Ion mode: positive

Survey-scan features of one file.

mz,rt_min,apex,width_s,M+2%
468.435,17.33,1.6e1,5,-
676.664,17.33,5.3e1,8,-
603.562,17.33,4.1e1,7,-
512.512,17.33,3.7e1,11,-
586.533,17.33,3.1e1,3,-
708.698,17.33,2.6e1,4,-
541.552,17.33,2.3e1,6,-
734.731,17.33,2.0e1,7,-
335.281,17.33,1.7e1,3,-
443.324,17.34,4.6e1,6,-
546.496,17.34,3.7e1,7,-
570.477,17.34,3.7e1,4,-
656.606,17.34,3.7e1,6,-
635.617,17.34,3.6e1,4,-
508.471,17.34,3.5e1,5,-
583.594,17.34,2.4e1,5,-
504.441,17.34,2.0e1,6,-
557.463,17.34,1.9e1,8,-
491.435,17.34,1.7e1,4,-
624.645,17.35,5.3e1,5,-
678.680,17.35,4.1e1,8,-
680.697,17.35,3.2e1,8,-
528.545,17.35,2.6e1,7,-
486.501,17.35,1.3e1,5,-
522.498,17.36,4.9e1,13,-
602.567,17.36,4.2e1,5,-
647.618,17.36,4.0e1,15,-
498.486,17.36,3.2e1,5,-
591.568,17.36,3.1e1,5,-
685.647,17.36,1.9e1,4,-
515.419,17.36,1.8e1,4,-
551.527,17.37,4.5e1,16,-
691.508,17.37,4.4e1,5,-
563.518,17.37,4.1e1,7,-
480.436,17.37,2.5e1,4,-
102.091,17.37,2.5e1,16,-
136.021,17.37,1.4e1,4,-
170.091,17.37,1.2e1,5,-
548.510,17.38,5.7e1,20,-
595.590,17.38,5.2e1,27,-
605.568,17.38,4.0e1,3,-
603.552,17.38,3.5e1,5,-
445.316,17.38,3.2e1,6,-
702.682,17.38,3.0e1,6,-
355.283,17.38,2.9e1,4,-
545.469,17.38,2.7e1,6,-
744.737,17.38,1.8e1,4,-
704.560,17.38,1.6e1,3,-
588.544,17.39,5.8e1,12,-
540.549,17.39,5.7e1,10,-
630.582,17.39,5.4e1,12,-
674.643,17.39,5.1e1,5,-
401.292,17.39,4.6e1,6,-
510.495,17.39,4.0e1,8,-
549.513,17.39,4.0e1,6,-
371.276,17.39,3.8e1,4,-
572.515,17.39,3.5e1,5,-
617.569,17.39,3.5e1,5,-
631.600,17.39,2.7e1,2,-
686.426,17.39,2.4e1,5,-
684.203,17.39,1.7e1,2,-
664.663,17.39,5.3e1,4,-
628.581,17.39,5.1e1,8,-
614.550,17.39,3.6e1,6,-
313.238,17.39,3.1e1,12,-
680.711,17.39,2.9e1,5,-
821.559,17.39,1.8e1,4,-
652.667,17.40,5.6e1,8,-
658.610,17.40,5.3e1,4,-
217.105,17.40,3.9e1,21,-
692.680,17.40,3.2e1,3,-
236.980,17.40,1.5e1,5,-
593.579,17.41,4.3e1,7,-
733.552,17.41,2.8e1,2,-
273.174,17.41,2.7e1,5,-
643.576,17.41,1.9e1,6,-
519.455,17.41,1.9e1,4,-
498.497,17.42,2.9e1,10,-
621.603,17.43,4.8e1,6,-
628.571,17.43,4.0e1,7,-
539.533,17.43,3.2e1,8,-
526.420,17.43,2.3e1,9,-
777.515,17.43,1.6e1,3,-
746.743,17.43,1.3e1,4,-
560.518,17.44,4.4e1,8,-
600.536,17.44,4.3e1,3,-
666.675,17.44,4.2e1,8,-
569.580,17.44,3.3e1,7,-
586.522,17.44,3.0e1,6,-
686.437,17.44,2.2e1,5,-
485.375,17.44,1.9e1,3,-
124.089,17.44,1.2e1,5,-
623.608,17.44,4.6e1,4,-
688.671,17.44,4.4e1,14,-
730.718,17.44,2.0e1,3,-
627.518,17.44,1.2e1,3,-
652.656,17.45,5.4e1,5,-
535.494,17.45,3.9e1,7,-
617.575,17.45,3.6e1,5,-
651.650,17.45,3.4e1,6,-
